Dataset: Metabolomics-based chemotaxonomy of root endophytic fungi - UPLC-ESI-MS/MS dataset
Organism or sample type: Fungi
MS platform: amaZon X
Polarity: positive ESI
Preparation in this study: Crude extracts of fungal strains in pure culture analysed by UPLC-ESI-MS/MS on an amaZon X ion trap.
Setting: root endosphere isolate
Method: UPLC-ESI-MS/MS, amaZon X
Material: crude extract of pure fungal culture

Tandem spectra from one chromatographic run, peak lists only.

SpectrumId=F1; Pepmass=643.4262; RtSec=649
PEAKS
273.0422 [62]
274.0256 [14]
296.1830 [13]
322.9790 [28]
324.0720 [53]
366.0338 [22]
462.2379 [35]
478.1036 [13]
480.3426 [24]
481.2424 [19]
511.2217 [12]
515.3387 [13]
516.2919 [17]
517.3069 [13]
537.1925 [26]
553.1474 [14]
555.2666 [41]
556.2510 [34]
561.3214 [30]
562.3625 [13]
591.2319 [15]
596.0875 [100]
596.4189 [52]
597.0938 [32]
598.2921 [16]
599.2639 [36]
600.2617 [21]
623.2781 [16]
624.1880 [56]
625.1393 [14]
625.4406 [13]
626.1293 [26]
626.3652 [15]
627.0377 [14]
639.2889 [47]
641.3271 [78]

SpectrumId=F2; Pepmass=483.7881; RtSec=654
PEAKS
139.0233 [28]
164.9937 [6]
197.0078 [3]
209.0746 [3]
217.1194 [100]
218.1277 [14]
233.1165 [6]
235.1592 [4]
241.0343 [8]
251.1317 [52]
252.1566 [8]
252.9703 [2]
259.0181 [3]
277.1557 [25]
278.1804 [6]
291.2040 [6]
307.0515 [9]
307.1896 [4]
308.1834 [3]
315.0242 [3]
327.1982 [6]
335.1400 [11]
353.1733 [73]
354.1366 [14]
355.0862 [3]
359.0617 [12]
371.2159 [82]
372.0583 [11]
372.3150 [3]
373.1965 [8]
429.0545 [5]
464.2242 [3]
465.1978 [3]
466.2744 [10]
467.3005 [3]
468.2415 [4]

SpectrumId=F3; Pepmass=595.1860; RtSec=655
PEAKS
243.0994 [10]
259.0828 [8]
271.0543 [6]
277.0239 [4]
287.0659 [10]
299.1183 [4]
311.9623 [4]
312.2410 [5]
313.0258 [5]
315.2206 [3]
317.7405 [3]
331.1555 [11]
343.1806 [3]
347.1066 [8]
375.1798 [6]
431.3365 [3]
437.1631 [3]
439.1615 [5]
465.1654 [4]
469.2084 [28]
489.1937 [3]
509.2451 [57]
510.2839 [10]
511.2267 [18]
512.1781 [3]
514.2463 [3]
547.1206 [3]
551.3051 [5]
557.3126 [5]
567.2386 [3]
569.2406 [3]
574.1888 [3]
575.3177 [10]
576.2969 [10]
577.2242 [100]
578.1841 [19]

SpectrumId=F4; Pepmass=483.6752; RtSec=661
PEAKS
139.0376 [17]
146.9576 [7]
217.1378 [100]
218.1483 [14]
234.0856 [7]
241.0115 [10]
251.0934 [39]
253.1532 [16]
271.1062 [8]
277.2092 [21]
278.1419 [14]
283.1998 [19]
306.9070 [15]
308.0848 [7]
320.0899 [8]
327.1961 [9]
335.0549 [15]
337.2804 [11]
353.1548 [63]
354.1415 [14]
359.1904 [10]
371.1507 [69]
372.2205 [14]
405.4539 [9]
437.8705 [10]
438.6929 [7]
439.2306 [9]
447.2597 [10]
449.1605 [9]
464.0132 [7]
464.2710 [32]
465.3023 [77]
466.2767 [15]
466.4543 [10]
467.3258 [7]
473.6686 [8]

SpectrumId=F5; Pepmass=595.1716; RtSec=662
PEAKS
215.1006 [2]
271.1110 [3]
273.0752 [3]
281.1072 [2]
287.1580 [3]
300.2325 [2]
309.2062 [4]
312.0629 [15]
313.0744 [9]
314.0781 [3]
315.1913 [2]
331.2383 [3]
383.1380 [2]
387.1016 [3]
423.1468 [2]
469.2316 [11]
509.2242 [13]
510.2660 [4]
511.2150 [16]
512.0956 [2]
512.3714 [2]
526.1647 [2]
534.6718 [4]
537.2545 [2]
546.2957 [4]
547.2424 [4]
551.2236 [3]
553.1255 [2]
557.3419 [3]
559.3364 [3]
575.3590 [25]
575.7665 [3]
576.3273 [12]
577.2368 [100]
578.2297 [28]
579.2808 [5]

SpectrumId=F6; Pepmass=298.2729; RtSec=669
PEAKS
113.1066 [4]
135.0165 [3]
136.0396 [2]
148.0729 [10]
153.0462 [5]
159.1328 [3]
160.0135 [4]
170.0112 [4]
177.0667 [3]
179.2017 [3]
180.0640 [64]
181.9977 [6]
183.0416 [3]
183.9895 [39]
184.9500 [8]
196.0182 [3]
198.0323 [3]
210.2092 [4]
212.0217 [6]
232.1468 [2]
240.0400 [3]
241.2718 [2]
246.9703 [3]
248.2637 [3]
250.0707 [3]
252.1310 [9]
253.3028 [3]
254.0636 [5]
262.0197 [3]
268.1718 [4]
277.2209 [4]
278.1611 [12]
278.8703 [3]
279.2727 [21]
280.0682 [100]
281.0894 [7]

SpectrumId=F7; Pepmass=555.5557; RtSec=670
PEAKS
171.0412 [17]
210.1343 [15]
271.1487 [12]
298.2142 [13]
343.0865 [14]
371.2196 [69]
387.2415 [16]
394.2098 [16]
400.1469 [13]
411.1397 [12]
412.0172 [13]
441.1248 [17]
461.3341 [14]
467.1064 [13]
468.1658 [22]
469.2047 [14]
479.2109 [17]
483.1684 [20]
493.6788 [14]
495.0671 [24]
506.8035 [40]
508.9821 [13]
511.2404 [46]
512.1780 [20]
512.9852 [13]
518.5540 [12]
519.2148 [21]
524.2715 [33]
534.9666 [16]
535.4620 [24]
536.0468 [15]
537.1624 [15]
538.2203 [100]
539.0209 [34]
539.3993 [22]
542.0850 [19]

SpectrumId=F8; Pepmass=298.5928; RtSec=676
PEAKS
108.9901 [14]
120.0214 [9]
120.9819 [18]
147.8945 [4]
151.1467 [18]
152.9553 [3]
165.1743 [2]
170.9281 [7]
175.0823 [5]
180.0431 [62]
183.0846 [9]
184.9929 [38]
211.1143 [4]
225.2091 [6]
245.2106 [8]
262.3030 [18]
263.1202 [19]
279.2583 [75]
279.7431 [28]
280.1010 [100]
281.0219 [17]

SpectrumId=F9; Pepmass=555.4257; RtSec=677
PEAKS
177.0677 [15]
178.9784 [8]
257.0552 [11]
268.1786 [9]
285.0435 [13]
298.2841 [7]
300.2878 [9]
309.0202 [8]
321.0915 [8]
332.1341 [7]
371.1635 [26]
408.9906 [10]
423.1730 [8]
449.2705 [10]
451.2531 [15]
455.3035 [11]
468.9442 [7]
471.1778 [7]
481.4928 [11]
483.0143 [8]
488.9963 [7]
493.1459 [11]
509.0876 [16]
511.1555 [29]
512.1693 [9]
513.0998 [10]
523.9905 [11]
525.0684 [8]
535.3241 [8]
536.1245 [8]
536.3566 [23]
538.0526 [15]
538.3791 [18]
539.3147 [100]
540.4078 [15]
544.0222 [11]

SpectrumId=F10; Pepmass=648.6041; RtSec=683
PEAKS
205.9857 [2]
207.1130 [27]
208.0432 [3]
220.9853 [3]
225.9591 [3]
248.1156 [2]
277.3343 [3]
289.1156 [3]
304.0274 [7]
306.1573 [3]
317.1658 [16]
318.1957 [12]
328.8344 [4]
335.1561 [100]
336.0891 [79]
337.0815 [16]
353.9695 [3]
448.1517 [4]
450.2554 [2]
462.3352 [3]
508.2718 [3]
519.1113 [7]
520.0842 [47]
520.2981 [9]
521.1051 [18]
559.8615 [5]
560.1879 [38]
561.0861 [6]
588.1785 [3]
600.2329 [3]
618.2785 [14]
619.3609 [5]
630.2122 [9]
630.3829 [3]
631.1547 [4]
631.3602 [5]

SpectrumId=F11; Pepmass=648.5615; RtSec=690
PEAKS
207.0620 [14]
208.0003 [1]
221.1155 [1]
236.1158 [1]
247.0309 [3]
262.0843 [1]
277.1784 [1]
304.0681 [6]
305.1157 [1]
305.9127 [2]
317.1411 [14]
318.1476 [9]
320.2625 [1]
335.1551 [100]
336.0945 [73]
337.0177 [9]
337.9357 [1]
346.2747 [1]
431.2095 [2]
434.0844 [1]
448.2844 [4]
478.1064 [2]
519.1225 [3]
520.1396 [9]
545.3156 [2]
559.8063 [6]
560.2008 [25]
561.1899 [3]
570.2404 [1]
576.8035 [2]
589.2744 [2]
630.3089 [5]
631.2040 [6]
631.3781 [1]
632.1854 [3]
634.7444 [1]

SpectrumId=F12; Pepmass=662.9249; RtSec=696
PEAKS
196.1067 [2]
218.0649 [11]
219.1155 [1]
236.0231 [2]
254.0479 [2]
322.1556 [1]
336.1422 [98]
337.0992 [16]
338.1338 [5]
349.2834 [6]
350.1664 [1]
354.2038 [10]
355.0562 [1]
427.2048 [1]
435.1653 [1]
449.2527 [23]
450.2913 [5]
451.2961 [2]
467.1805 [1]
467.3877 [1]
468.1448 [1]
481.1771 [3]
482.1996 [3]
523.2943 [2]
530.5219 [1]
548.7100 [1]
549.2186 [100]
550.1899 [18]
551.2295 [5]
563.1415 [1]
590.6470 [1]
618.4465 [1]
626.5532 [2]
631.1471 [1]
639.3658 [1]
644.3319 [1]

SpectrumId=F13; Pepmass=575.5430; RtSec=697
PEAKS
259.2555 [6]
263.1368 [6]
276.2631 [26]
277.2123 [8]
280.2226 [30]
296.0937 [10]
376.2484 [10]
391.0532 [5]
393.1626 [21]
394.1805 [5]
400.2232 [7]
402.2465 [6]
413.2108 [6]
430.2863 [5]
447.1279 [18]
447.2748 [6]
448.1414 [14]
454.9301 [8]
460.2677 [5]
509.2556 [6]
510.2514 [6]
526.1841 [8]
526.5328 [7]
527.2883 [10]
528.2070 [6]
530.3398 [13]
538.3729 [30]
538.7205 [6]
539.4001 [14]
540.3978 [21]
556.4451 [75]
556.7440 [5]
557.2485 [21]
557.5499 [25]
558.2921 [100]
559.2659 [34]

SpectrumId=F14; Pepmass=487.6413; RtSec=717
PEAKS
161.1465 [32]
199.9901 [57]
287.0417 [3]
297.1986 [31]
305.0490 [9]
405.1221 [45]
426.1471 [31]
443.2719 [100]
471.2718 [41]

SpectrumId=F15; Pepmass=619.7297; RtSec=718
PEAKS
208.9822 [39]
272.2094 [19]
303.2093 [36]
308.2105 [30]
321.1740 [40]
366.0845 [30]
381.3976 [49]
388.8038 [21]
389.3369 [18]
391.1219 [20]
392.1242 [21]
413.2093 [18]
437.1287 [52]
463.9904 [19]
464.7718 [28]
469.2263 [43]
479.3043 [36]
489.3296 [18]
491.2721 [31]
499.2906 [59]
500.2772 [29]
505.1165 [19]
511.3967 [24]
540.2102 [27]
543.9801 [37]
553.2828 [25]
573.3291 [100]
574.4649 [26]
575.2208 [44]
584.8655 [20]
590.3342 [20]
600.4235 [84]
601.1365 [42]
602.3993 [65]
603.4189 [63]
612.7722 [30]

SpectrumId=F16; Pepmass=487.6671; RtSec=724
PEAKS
154.1161 [30]
221.0544 [58]
230.1168 [25]
263.1168 [25]
299.1161 [32]
299.6782 [30]
301.1155 [47]
305.0671 [100]
315.1781 [59]
332.0583 [27]
338.1779 [44]
355.0216 [48]
369.0859 [27]
370.1089 [29]
382.3815 [67]
388.2408 [28]
400.1782 [28]
401.1783 [26]
411.9595 [61]
419.2719 [28]
424.2456 [43]
427.0856 [91]
427.9285 [32]
432.3029 [43]
440.1611 [38]
441.0218 [36]
443.1808 [34]
444.3656 [50]
456.5246 [27]
462.3657 [52]
466.2094 [47]
467.5232 [24]
467.8561 [55]
468.2543 [39]
479.8353 [34]
483.6783 [67]

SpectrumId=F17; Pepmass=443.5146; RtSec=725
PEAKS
135.1689 [14]
188.2390 [18]
218.9593 [21]
261.0846 [29]
265.2417 [38]
289.2092 [17]
297.0967 [19]
298.8034 [29]
315.2497 [22]
319.9906 [17]
320.1821 [19]
323.1882 [17]
324.3910 [15]
350.2094 [20]
357.2870 [25]
358.2423 [21]
359.7097 [19]
379.2093 [14]
381.2347 [19]
383.2404 [14]
391.2854 [43]
397.2172 [30]
399.1941 [18]
407.2995 [23]
409.3288 [21]
412.1780 [22]
423.2633 [16]
424.0581 [28]
424.3152 [92]
425.1108 [30]
425.2923 [17]
426.2887 [47]
427.3050 [100]
427.3486 [18]
432.2756 [14]
432.7720 [24]

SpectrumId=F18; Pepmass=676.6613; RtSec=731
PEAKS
218.0862 [8]
232.1380 [5]
233.1085 [4]
236.0652 [6]
322.2076 [2]
336.1347 [100]
337.2235 [14]
338.1000 [2]
350.1563 [49]
351.1581 [9]
352.1585 [3]
354.1486 [8]
368.0468 [3]
416.1904 [2]
449.2151 [15]
463.2591 [27]
464.2183 [7]
481.2416 [7]
502.2379 [2]
519.2561 [3]
533.2430 [3]
535.3645 [2]
547.2708 [3]
548.0114 [3]
548.2620 [5]
549.2022 [38]
550.3348 [8]
563.2668 [96]
564.2872 [24]
611.1989 [2]
612.5219 [2]
631.2748 [2]
641.0317 [6]
641.3758 [3]
659.4586 [4]
666.6616 [3]

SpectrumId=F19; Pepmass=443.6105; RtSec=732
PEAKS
149.0660 [15]
158.9453 [15]
203.1461 [18]
241.0359 [15]
247.0910 [24]
257.1577 [17]
266.1042 [15]
281.0981 [23]
283.1472 [19]
285.0851 [17]
301.2164 [16]
302.1784 [23]
309.1954 [24]
315.1859 [45]
316.2018 [31]
317.1761 [31]
334.0226 [17]
339.1268 [21]
343.2886 [20]
357.1938 [23]
372.1530 [15]
381.2095 [17]
383.2260 [24]
398.1906 [20]
399.3167 [17]
406.1976 [23]
407.2069 [23]
409.1770 [15]
410.3871 [15]
411.3051 [16]
424.0005 [37]
424.2375 [71]
424.4229 [49]
425.2832 [100]
426.2667 [29]
427.3087 [45]

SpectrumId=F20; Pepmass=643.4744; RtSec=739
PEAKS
273.0317 [9]
275.1694 [9]
315.1169 [9]
319.0225 [8]
329.0807 [46]
346.3503 [13]
349.1951 [16]
370.1159 [8]
374.1156 [9]
397.2857 [10]
415.1264 [16]
443.1194 [11]
460.0851 [9]
463.1154 [9]
509.3617 [13]
511.2344 [10]
529.3688 [10]
537.3521 [10]
543.1828 [15]
557.4486 [9]
569.3505 [24]
571.2451 [16]
579.2472 [25]
584.2718 [8]
597.1116 [49]
597.4471 [9]
598.1943 [9]
598.4980 [11]
599.1225 [12]
599.2826 [10]
600.2970 [8]
607.3912 [16]
609.3160 [11]
624.3005 [18]
625.3875 [100]
626.3528 [42]

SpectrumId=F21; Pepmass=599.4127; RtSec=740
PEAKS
214.9415 [15]
273.1830 [15]
312.6780 [20]
331.2755 [24]
350.0853 [14]
357.1938 [15]
366.1033 [15]
377.0740 [14]
435.2131 [16]
435.7718 [17]
437.3040 [22]
442.1470 [18]
465.3454 [22]
467.1871 [15]
468.9657 [15]
471.0503 [15]
509.0862 [18]
511.2323 [22]
512.2759 [27]
513.2665 [19]
521.2919 [14]
531.0516 [17]
535.1658 [20]
538.2820 [29]
553.3635 [14]
555.1813 [100]
555.3552 [39]
556.3596 [29]
563.1301 [17]
569.3754 [15]
579.2971 [14]
580.6111 [22]
581.1474 [46]
581.3812 [19]
582.2795 [29]
589.1824 [38]

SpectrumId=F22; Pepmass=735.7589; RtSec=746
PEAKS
263.0994 [12]
335.1128 [9]
389.1520 [8]
405.1869 [14]
407.2208 [18]
408.2870 [8]
423.2501 [17]
435.2590 [10]
437.1974 [9]
445.2706 [7]
447.2552 [15]
461.2189 [13]
463.2124 [21]
475.2047 [8]
477.2198 [11]
487.1845 [9]
517.3206 [27]
557.3626 [13]
558.3712 [14]
573.2537 [23]
574.2655 [8]
575.3254 [53]
576.2769 [17]
589.3035 [31]
590.3689 [12]
591.2787 [10]
607.2664 [85]
608.2822 [25]
629.2797 [9]
647.3129 [100]
648.3199 [41]
701.3958 [28]
702.4370 [9]
717.3656 [12]
731.3521 [10]
733.3652 [9]

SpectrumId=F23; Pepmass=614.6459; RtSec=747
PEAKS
272.1127 [3]
273.0592 [2]
288.0361 [12]
288.9836 [2]
290.0223 [2]
314.9861 [2]
317.2121 [3]
318.1854 [2]
320.0463 [2]
321.0220 [2]
335.1981 [4]
341.9910 [2]
344.1294 [3]
345.2021 [4]
412.0888 [2]
427.3506 [2]
445.2845 [14]
446.3367 [3]
455.2093 [1]
484.2955 [5]
485.1851 [2]
497.3200 [1]
514.2474 [3]
539.1866 [2]
539.3688 [3]
540.4164 [2]
566.2381 [4]
567.2883 [3]
568.2646 [1]
583.3236 [2]
584.2716 [100]
585.2465 [37]
586.2704 [6]
596.2628 [2]
597.1812 [7]
598.1602 [3]

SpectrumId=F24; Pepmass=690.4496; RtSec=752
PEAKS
218.0789 [7]
232.0780 [18]
233.0637 [3]
249.9736 [3]
313.3488 [3]
336.1559 [46]
337.1898 [10]
338.1695 [2]
350.1420 [90]
351.1462 [18]
354.1368 [3]
368.1450 [8]
369.2196 [2]
410.1914 [2]
463.2370 [36]
464.2529 [6]
477.2182 [11]
478.2577 [5]
481.2155 [2]
524.3265 [4]
524.7964 [4]
525.2275 [5]
549.4576 [3]
550.3904 [5]
550.7781 [2]
563.3130 [100]
564.2788 [21]
565.2724 [6]
577.2631 [54]
578.0114 [3]
578.2445 [5]
579.3120 [2]
645.3247 [2]
647.3561 [2]
687.9954 [3]
688.2753 [17]

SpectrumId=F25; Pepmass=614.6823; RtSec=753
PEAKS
195.2098 [1]
247.0704 [1]
271.9886 [1]
272.1844 [1]
273.0865 [1]
278.1156 [1]
284.8011 [1]
288.0645 [4]
313.1754 [1]
317.0626 [3]
320.0635 [1]
334.1290 [7]
335.2166 [4]
371.1780 [2]
412.2296 [5]
413.2202 [1]
417.2408 [1]
436.3654 [1]
445.3197 [8]
446.3612 [2]
456.3177 [2]
457.2267 [2]
458.1706 [1]
483.3349 [1]
484.2279 [1]
539.2845 [6]
540.1915 [2]
564.2092 [1]
567.2828 [2]
568.2772 [2]
575.8655 [1]
584.2971 [100]
585.2672 [26]
586.2864 [26]
596.4451 [1]
597.4827 [1]

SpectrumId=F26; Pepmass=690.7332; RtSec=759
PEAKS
218.0571 [3]
218.2276 [2]
232.1508 [12]
233.1108 [3]
236.0810 [4]
250.1391 [7]
336.1302 [54]
337.1920 [5]
350.1179 [86]
351.1562 [20]
354.1672 [10]
368.1689 [7]
403.9307 [2]
462.1794 [2]
463.1760 [16]
464.1733 [6]
477.2427 [19]
478.2281 [4]
481.2559 [6]
491.1591 [5]
493.2119 [2]
549.4546 [6]
550.5397 [4]
563.2792 [100]
564.2397 [22]
565.3375 [5]
577.2874 [53]
578.2269 [16]
582.3122 [2]
601.4084 [3]
646.3307 [2]
647.2821 [2]
671.5896 [2]
675.4280 [2]
688.2433 [8]
688.5053 [2]

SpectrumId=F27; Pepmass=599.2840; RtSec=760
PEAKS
177.0604 [6]
208.9928 [5]
210.0844 [8]
212.0536 [5]
221.0630 [10]
232.0218 [5]
273.0534 [4]
283.2136 [6]
299.1215 [4]
328.1255 [8]
340.0845 [4]
343.2940 [5]
344.2247 [6]
371.1148 [14]
411.2406 [5]
455.0360 [4]
461.6780 [5]
483.7355 [10]
487.2044 [5]
496.9794 [4]
511.2761 [5]
515.2883 [5]
520.5845 [9]
536.3032 [4]
550.9597 [4]
555.1099 [8]
555.3470 [8]
556.2307 [7]
558.5851 [5]
580.1636 [5]
580.9343 [5]
581.3536 [100]
581.8737 [4]
582.2905 [35]
588.7435 [6]
594.9962 [5]

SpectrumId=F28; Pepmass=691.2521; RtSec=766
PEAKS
218.0365 [8]
232.1283 [10]
250.0082 [4]
336.1157 [37]
337.1561 [14]
350.1556 [100]
351.1756 [18]
354.1543 [5]
368.1398 [12]
369.1284 [4]
437.0847 [3]
463.2476 [26]
464.2601 [3]
465.1640 [3]
477.2637 [13]
491.1786 [4]
505.2896 [3]
549.4557 [20]
550.3344 [7]
551.4642 [6]
556.1614 [4]
563.2458 [95]
564.2804 [32]
565.2130 [5]
571.3623 [4]
576.3074 [3]
577.2576 [62]
578.2664 [18]
629.4041 [3]
643.5763 [5]
647.3001 [4]
672.2639 [4]
673.4437 [3]
679.8037 [3]
689.2756 [26]
689.4724 [6]

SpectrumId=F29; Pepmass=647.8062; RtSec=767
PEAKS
253.0027 [29]
257.8345 [14]
280.0841 [12]
282.0198 [17]
287.1910 [11]
349.1156 [11]
389.1469 [19]
400.2405 [13]
436.3133 [24]
437.1559 [13]
455.3343 [11]
463.3043 [11]
475.3133 [15]
477.1466 [11]
505.2093 [14]
506.1747 [12]
506.7697 [15]
517.3857 [19]
520.2355 [15]
546.3502 [18]
548.2241 [12]
549.4319 [36]
559.3125 [13]
582.9429 [29]
591.0349 [11]
601.3763 [16]
603.3352 [28]
610.4296 [16]
626.3890 [12]
628.4183 [49]
629.4305 [100]
630.2690 [27]
630.5014 [15]
631.4303 [13]
639.1470 [21]
640.1472 [23]

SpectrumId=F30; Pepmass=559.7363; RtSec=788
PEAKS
222.0536 [7]
246.9905 [6]
261.0219 [7]
266.9529 [22]
287.1470 [33]
295.0139 [6]
311.1160 [17]
329.2091 [7]
335.0396 [17]
349.1478 [41]
349.9279 [8]
381.1479 [26]
391.2619 [31]
401.2736 [7]
409.2918 [19]
419.3345 [15]
425.2147 [9]
427.3279 [26]
431.0416 [6]
492.9296 [6]
498.2534 [18]
514.2718 [6]
515.3167 [100]
516.3343 [14]
537.2883 [13]
538.2909 [14]
539.1986 [7]
539.4619 [14]
539.9836 [5]
540.2723 [6]
541.3783 [13]
542.3602 [7]
543.2109 [57]
555.2664 [62]
556.2375 [32]
557.1780 [7]

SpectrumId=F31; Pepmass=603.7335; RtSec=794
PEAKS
253.3030 [28]
279.1362 [51]
307.2182 [38]
309.1468 [28]
313.1781 [46]
320.2410 [27]
337.2405 [23]
372.3344 [32]
392.9727 [81]
393.1797 [35]
409.3029 [24]
427.2727 [46]
433.2404 [23]
434.2718 [26]
463.2555 [48]
473.3056 [28]
475.3257 [23]
476.3343 [36]
483.3206 [46]
511.3458 [24]
513.2092 [30]
519.0846 [37]
519.3976 [41]
526.2722 [28]
534.0334 [23]
540.2407 [38]
543.2992 [24]
556.1794 [37]
557.1848 [23]
559.4154 [68]
560.2842 [36]
563.0006 [46]
582.0342 [25]
584.5138 [28]
585.2914 [100]
600.2727 [37]

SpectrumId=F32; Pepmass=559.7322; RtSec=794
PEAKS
175.1411 [47]
217.9905 [21]
237.0218 [20]
239.0966 [25]
257.1521 [73]
264.1776 [17]
273.0528 [23]
284.9714 [41]
296.9905 [17]
345.2700 [18]
349.0706 [35]
350.0534 [30]
361.8043 [34]
385.2619 [28]
391.4305 [48]
401.2867 [52]
427.1744 [22]
439.4055 [26]
471.1781 [25]
476.0536 [17]
499.3342 [23]
515.3425 [56]
516.0378 [16]
517.0992 [34]
521.4907 [23]
522.6156 [25]
523.0465 [40]
524.2882 [24]
525.2947 [40]
542.2726 [100]
543.2307 [64]
551.2924 [42]
555.2148 [76]
556.1693 [28]
557.1863 [37]
558.1155 [18]

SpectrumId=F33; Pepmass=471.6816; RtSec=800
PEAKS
164.1470 [28]
171.9738 [46]
185.1956 [35]
199.0532 [33]
213.1364 [29]
230.9906 [44]
259.0754 [34]
259.9284 [46]
270.2094 [27]
317.0221 [34]
337.2448 [90]
341.0447 [39]
344.0851 [35]
357.2096 [68]
368.3603 [27]
381.2918 [39]
401.7718 [62]
409.1164 [30]
410.8969 [43]
424.8381 [39]
427.0547 [51]
427.2596 [28]
428.1745 [71]
429.2794 [79]
430.4676 [88]
431.3855 [37]
436.2770 [37]
438.2409 [39]
449.1158 [44]
450.0530 [64]
451.3061 [54]
453.2866 [26]
454.4807 [48]
455.4014 [42]
467.1690 [100]
469.5233 [28]

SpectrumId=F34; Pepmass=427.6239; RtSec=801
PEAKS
142.9960 [4]
147.0278 [4]
149.1401 [3]
161.0894 [7]
177.0635 [4]
215.0534 [3]
217.1125 [4]
225.0880 [4]
241.0817 [3]
244.2718 [3]
267.2798 [3]
285.1599 [28]
286.1298 [7]
289.0959 [4]
291.2405 [5]
299.0898 [5]
301.2972 [8]
303.1458 [5]
309.2289 [12]
313.0976 [4]
325.2312 [8]
327.2360 [6]
339.1979 [9]
340.1659 [4]
351.1864 [6]
365.2788 [3]
369.3008 [7]
381.2687 [5]
382.2415 [9]
391.2378 [15]
392.2319 [5]
408.3228 [9]
409.2599 [100]
410.2476 [27]
411.1234 [3]
411.3009 [4]

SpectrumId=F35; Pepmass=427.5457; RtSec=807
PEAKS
144.9281 [5]
191.1018 [5]
201.1713 [5]
227.0495 [7]
231.0613 [5]
244.0068 [5]
255.1268 [4]
257.2454 [9]
267.1376 [17]
269.0748 [8]
275.1561 [5]
279.3264 [5]
283.0944 [7]
285.1252 [18]
289.1572 [4]
301.1115 [21]
303.1665 [16]
307.2560 [10]
309.2931 [32]
310.3264 [10]
313.2596 [5]
315.1808 [7]
324.3820 [5]
325.2717 [5]
329.1961 [6]
339.0811 [7]
340.1212 [5]
363.2562 [5]
380.2579 [6]
381.2829 [5]
390.2504 [5]
391.3026 [21]
392.2294 [10]
408.3576 [73]
409.2517 [100]
410.3318 [36]

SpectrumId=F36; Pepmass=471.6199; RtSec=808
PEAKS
149.0516 [14]
171.9149 [29]
172.1376 [19]
213.0903 [14]
232.2735 [19]
233.1469 [20]
270.2101 [26]
305.1608 [17]
327.2363 [14]
328.3498 [16]
329.2874 [17]
344.3237 [32]
351.1801 [15]
354.9011 [21]
361.2912 [16]
380.3969 [16]
382.4658 [14]
385.1311 [30]
395.3044 [21]
410.2979 [47]
411.2800 [17]
415.1401 [16]
420.3347 [25]
426.3820 [39]
427.1138 [18]
430.3304 [31]
436.2185 [15]
442.3516 [28]
450.5141 [17]
451.3965 [25]
452.3781 [49]
453.3082 [15]
455.3292 [32]
467.1917 [100]
469.1519 [28]
469.3297 [19]

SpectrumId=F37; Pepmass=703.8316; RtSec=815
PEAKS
223.1115 [4]
307.1379 [4]
335.1685 [8]
337.1301 [4]
391.2405 [9]
406.2019 [4]
407.2609 [4]
446.2839 [4]
447.2050 [7]
463.3086 [11]
464.2306 [4]
473.2105 [6]
475.3773 [7]
477.2304 [5]
485.2653 [5]
487.2075 [4]
501.2923 [4]
502.3342 [10]
503.3337 [15]
504.2184 [5]
515.3226 [4]
543.2769 [5]
573.3804 [14]
574.3164 [13]
575.3019 [4]
585.2877 [14]
586.3051 [4]
591.3595 [5]
597.2952 [12]
598.3456 [10]
615.2856 [100]
616.3133 [47]
617.2752 [4]
667.5637 [5]
685.3921 [32]
686.3745 [13]

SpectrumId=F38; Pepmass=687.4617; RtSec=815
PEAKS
317.1367 [6]
335.2161 [30]
373.1310 [7]
375.2263 [7]
391.2352 [19]
406.2256 [11]
445.3059 [11]
448.1949 [9]
458.3228 [7]
515.2629 [9]
517.3362 [20]
518.3582 [13]
519.4360 [10]
535.2811 [14]
547.2349 [13]
548.2667 [6]
555.3126 [7]
556.2733 [9]
557.3268 [33]
558.3525 [33]
559.2961 [21]
573.2683 [7]
575.3007 [93]
576.3048 [24]
587.3048 [13]
597.3385 [9]
598.2916 [12]
599.3374 [100]
600.3751 [33]
613.4312 [7]
631.2675 [13]
631.4568 [11]
667.3576 [10]
668.3984 [15]
669.4326 [99]
670.4675 [52]

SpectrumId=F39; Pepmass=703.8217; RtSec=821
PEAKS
335.2039 [6]
350.2002 [17]
351.1055 [6]
373.2696 [5]
391.1817 [9]
393.2015 [3]
405.2362 [8]
407.2392 [26]
423.2303 [17]
435.2237 [17]
436.2169 [9]
445.2097 [5]
446.2877 [4]
447.2090 [5]
463.2725 [38]
475.2121 [8]
503.2998 [7]
543.2357 [4]
545.2858 [4]
556.4011 [5]
557.2887 [21]
558.2992 [5]
559.2738 [7]
563.2335 [4]
573.3336 [8]
575.2992 [100]
576.2870 [37]
577.2225 [18]
585.3552 [5]
597.3163 [8]
615.3226 [70]
616.3377 [32]
617.2809 [10]
657.3779 [4]
685.4814 [18]
686.4882 [6]

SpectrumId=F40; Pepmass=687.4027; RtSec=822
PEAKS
314.1253 [10]
335.1950 [12]
337.1558 [6]
391.2090 [23]
405.1693 [9]
435.1921 [9]
445.3091 [10]
515.2919 [7]
516.2790 [11]
517.3180 [16]
518.3408 [10]
519.3157 [10]
535.4012 [8]
545.4095 [7]
547.3589 [8]
555.3278 [10]
556.3079 [22]
557.3375 [28]
558.2798 [25]
559.3272 [100]
560.3372 [25]
573.2784 [6]
575.3655 [20]
576.3286 [16]
597.3638 [30]
598.3735 [12]
599.3723 [34]
600.2352 [17]
617.3345 [9]
629.3268 [6]
631.3986 [12]
667.3994 [30]
668.3101 [21]
668.4418 [6]
669.4279 [41]
670.4274 [21]
